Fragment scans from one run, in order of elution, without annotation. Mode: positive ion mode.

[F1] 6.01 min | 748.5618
748.564 Th / 100;
719.024 Th / 15;
184.073 Th / 10;
528.525 Th / 5;
607.507 Th / 5;
546.525 Th / 4;
607.536 Th / 2;
746.196 Th / 2;
185.075 Th / 2;
682.482 Th / 2;
546.508 Th / 2

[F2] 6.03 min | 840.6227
782.569 Th / 100;
840.612 Th / 23;
184.074 Th / 20;
645.491 Th / 8

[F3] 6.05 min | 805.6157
805.621 Th / 100;
184.073 Th / 49

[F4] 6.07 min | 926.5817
732.551 Th / 100;
184.073 Th / 18;
926.590 Th / 13

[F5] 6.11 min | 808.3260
184.074 Th / 100;
185.077 Th / 19;
125.000 Th / 6

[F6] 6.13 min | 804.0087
184.074 Th / 100;
783.578 Th / 10;
782.581 Th / 9;
185.077 Th / 8;
782.555 Th / 7;
125.000 Th / 6;
784.577 Th / 6;
801.080 Th / 5

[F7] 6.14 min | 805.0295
621.486 Th / 100;
745.474 Th / 69;
184.074 Th / 38;
185.077 Th / 8;
313.277 Th / 5;
780.560 Th / 5;
802.044 Th / 4

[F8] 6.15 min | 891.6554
833.581 Th / 100;
631.556 Th / 47;
891.645 Th / 25;
629.541 Th / 21;
184.074 Th / 11

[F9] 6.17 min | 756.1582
184.073 Th / 100

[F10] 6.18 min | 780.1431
759.576 Th / 100;
758.560 Th / 83;
760.587 Th / 43;
184.074 Th / 39

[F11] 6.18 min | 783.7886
184.074 Th / 100;
185.076 Th / 35;
781.090 Th / 12;
125.000 Th / 7

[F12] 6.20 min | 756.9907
184.074 Th / 100;
185.077 Th / 7;
124.999 Th / 6

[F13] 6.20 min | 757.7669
184.073 Th / 100;
756.153 Th / 8;
185.078 Th / 5;
756.189 Th / 4

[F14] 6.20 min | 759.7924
184.073 Th / 100;
185.075 Th / 36;
757.165 Th / 18;
125.000 Th / 12;
184.856 Th / 8;
184.966 Th / 6;
497.342 Th / 5;
86.099 Th / 5

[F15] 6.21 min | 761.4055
184.074 Th / 100;
185.077 Th / 38;
759.573 Th / 24;
186.078 Th / 20;
125.000 Th / 8

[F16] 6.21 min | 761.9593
184.074 Th / 100;
185.077 Th / 42;
186.078 Th / 29;
125.000 Th / 5

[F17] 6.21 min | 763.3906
184.075 Th / 100;
186.080 Th / 79;
185.077 Th / 62;
187.080 Th / 18;
623.512 Th / 13;
60.081 Th / 5;
185.104 Th / 5

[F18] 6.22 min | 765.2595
623.504 Th / 100;
624.506 Th / 53

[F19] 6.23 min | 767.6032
626.510 Th / 100;
184.073 Th / 96;
758.568 Th / 74;
759.573 Th / 69;
625.508 Th / 28;
185.075 Th / 17;
624.509 Th / 14;
625.556 Th / 6

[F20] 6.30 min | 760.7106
184.074 Th / 100;
185.077 Th / 39;
186.078 Th / 17;
758.161 Th / 7

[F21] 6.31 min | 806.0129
184.074 Th / 100;
784.587 Th / 79;
125.002 Th / 12;
622.485 Th / 8;
747.562 Th / 7;
502.323 Th / 7;
785.575 Th / 6;
601.510 Th / 5;
785.599 Th / 5;
747.596 Th / 4;
747.494 Th / 4

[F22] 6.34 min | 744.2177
184.074 Th / 100;
602.543 Th / 12;
602.509 Th / 11;
124.999 Th / 8;
185.086 Th / 6;
184.096 Th / 4

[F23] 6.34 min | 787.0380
184.074 Th / 100;
185.077 Th / 28;
186.078 Th / 11;
125.000 Th / 5;
784.086 Th / 4

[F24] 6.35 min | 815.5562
184.074 Th / 100;
815.554 Th / 67;
185.077 Th / 35;
186.077 Th / 24;
787.593 Th / 19;
504.341 Th / 18;
505.355 Th / 10;
502.324 Th / 10;
755.481 Th / 10

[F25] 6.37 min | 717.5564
576.505 Th / 100;
575.502 Th / 11;
184.073 Th / 6

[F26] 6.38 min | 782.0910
184.073 Th / 100;
125.003 Th / 8;
185.076 Th / 7;
86.100 Th / 7

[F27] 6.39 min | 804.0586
804.059 Th / 100;
478.329 Th / 16;
528.345 Th / 14;
502.328 Th / 11;
529.353 Th / 9;
601.513 Th / 8;
504.333 Th / 5;
184.071 Th / 4;
479.337 Th / 3;
675.930 Th / 2;
663.932 Th / 2;
505.348 Th / 2;
503.321 Th / 2;
505.364 Th / 1;
691.292 Th / 1

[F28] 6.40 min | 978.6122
784.581 Th / 100;
978.612 Th / 16;
184.072 Th / 13

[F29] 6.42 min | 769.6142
184.073 Th / 100;
580.536 Th / 73;
628.531 Th / 36;
185.076 Th / 21;
626.513 Th / 13;
579.528 Th / 13;
186.078 Th / 9;
628.560 Th / 6;
767.108 Th / 5;
124.999 Th / 5;
627.525 Th / 4

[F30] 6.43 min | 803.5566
803.561 Th / 100;
184.076 Th / 18;
528.354 Th / 12;
675.428 Th / 10;
716.563 Th / 5;
185.077 Th / 4;
186.080 Th / 3;
788.593 Th / 3;
772.538 Th / 3;
662.440 Th / 2;
478.321 Th / 2;
601.517 Th / 2;
774.019 Th / 1;
86.099 Th / 1

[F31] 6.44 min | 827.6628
827.664 Th / 100;
184.074 Th / 35;
809.644 Th / 8;
524.312 Th / 3;
506.356 Th / 2

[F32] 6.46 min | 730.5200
184.073 Th / 100;
589.519 Th / 14;
575.500 Th / 9;
713.606 Th / 8;
125.001 Th / 4

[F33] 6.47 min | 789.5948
184.075 Th / 100;
730.484 Th / 54;
784.583 Th / 37;
606.492 Th / 14;
731.616 Th / 14;
125.002 Th / 11;
604.543 Th / 6;
606.527 Th / 6;
187.078 Th / 6;
185.078 Th / 5;
787.007 Th / 5;
186.079 Th / 4;
496.341 Th / 4

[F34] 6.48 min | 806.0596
184.074 Th / 100;
796.595 Th / 27;
784.585 Th / 21;
785.593 Th / 9;
796.563 Th / 5;
623.506 Th / 4

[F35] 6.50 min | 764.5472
764.548 Th / 100;
579.533 Th / 85;
705.482 Th / 16;
184.074 Th / 10;
623.503 Th / 10;
601.513 Th / 5

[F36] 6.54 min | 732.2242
184.074 Th / 100;
713.599 Th / 6;
125.000 Th / 6

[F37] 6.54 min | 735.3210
184.073 Th / 100;
185.076 Th / 8;
125.000 Th / 5;
732.253 Th / 4

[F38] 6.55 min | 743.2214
184.074 Th / 100;
601.513 Th / 20;
602.520 Th / 10;
125.001 Th / 7;
502.331 Th / 5

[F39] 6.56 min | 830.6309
772.580 Th / 100;
184.074 Th / 48;
771.491 Th / 15;
647.506 Th / 15;
830.619 Th / 15;
818.624 Th / 7

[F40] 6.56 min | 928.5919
734.567 Th / 100;
184.074 Th / 17;
928.597 Th / 11;
928.581 Th / 8

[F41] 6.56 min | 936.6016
742.571 Th / 100;
936.604 Th / 21;
184.073 Th / 18

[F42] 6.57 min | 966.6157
772.585 Th / 100;
966.608 Th / 27;
184.074 Th / 12

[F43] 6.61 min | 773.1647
184.074 Th / 100;
760.587 Th / 6;
768.589 Th / 5;
125.001 Th / 4;
770.158 Th / 4

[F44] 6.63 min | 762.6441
184.074 Th / 100;
185.077 Th / 43;
186.078 Th / 20;
760.172 Th / 9;
125.001 Th / 6

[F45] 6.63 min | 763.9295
184.074 Th / 100;
185.077 Th / 42;
186.078 Th / 31;
761.170 Th / 6;
187.081 Th / 5

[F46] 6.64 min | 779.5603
779.562 Th / 100;
504.342 Th / 21;
478.330 Th / 17;
720.529 Th / 9;
651.436 Th / 6;
638.531 Th / 5;
577.516 Th / 4;
596.534 Th / 4;
478.259 Th / 2;
445.271 Th / 2;
491.306 Th / 2;
638.433 Th / 2;
577.542 Th / 1;
739.431 Th / 1;
523.319 Th / 1;
739.488 Th / 1;
651.471 Th / 1;
640.261 Th / 1;
625.534 Th / 1;
333.672 Th / 1;
163.014 Th / 1

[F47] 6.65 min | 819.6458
184.073 Th / 100;
761.586 Th / 54;
185.077 Th / 13;
760.576 Th / 7

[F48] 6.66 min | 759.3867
184.073 Th / 100;
185.075 Th / 14;
124.999 Th / 5

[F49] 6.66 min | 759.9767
184.073 Th / 100;
185.076 Th / 24;
186.078 Th / 8;
741.624 Th / 4

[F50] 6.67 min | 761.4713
184.073 Th / 100;
185.076 Th / 22;
759.167 Th / 6;
125.001 Th / 6

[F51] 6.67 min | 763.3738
184.073 Th / 100;
185.076 Th / 34;
186.077 Th / 16;
761.583 Th / 12;
125.001 Th / 7

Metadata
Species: Homo sapiens
Study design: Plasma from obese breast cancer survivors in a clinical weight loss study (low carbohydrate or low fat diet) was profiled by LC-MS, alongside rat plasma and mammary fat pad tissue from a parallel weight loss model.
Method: QTOF positive mode
Material: plasma
Study: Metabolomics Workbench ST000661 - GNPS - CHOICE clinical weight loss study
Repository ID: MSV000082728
